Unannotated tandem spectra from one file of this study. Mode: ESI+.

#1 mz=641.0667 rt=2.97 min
[327.017,0.13], [345.028,1.00], [363.039,0.40], [405.032,0.48], [563.048,0.20]

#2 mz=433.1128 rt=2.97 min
[271.060,1.00], [433.111,0.05]

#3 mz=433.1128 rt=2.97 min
[271.060,1.00], [433.113,0.06]

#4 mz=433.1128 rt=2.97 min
[271.060,1.00]

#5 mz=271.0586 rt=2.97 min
[241.143,0.26], [269.059,0.09], [271.059,1.00]

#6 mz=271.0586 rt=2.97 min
[92.026,0.32], [271.060,1.00]

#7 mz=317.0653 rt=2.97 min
[317.065,1.00]

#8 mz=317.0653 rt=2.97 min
[302.042,0.33], [317.066,1.00]

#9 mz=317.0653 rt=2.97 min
[302.043,0.60], [317.066,1.00]

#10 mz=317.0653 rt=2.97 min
[302.040,0.21], [317.065,1.00]

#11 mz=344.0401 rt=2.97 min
[305.033,0.16], [306.030,0.71], [307.030,0.17], [344.040,1.00]

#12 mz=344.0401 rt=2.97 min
[79.022,1.00], [85.029,0.07], [92.027,0.05], [305.034,0.06], [317.066,0.05]
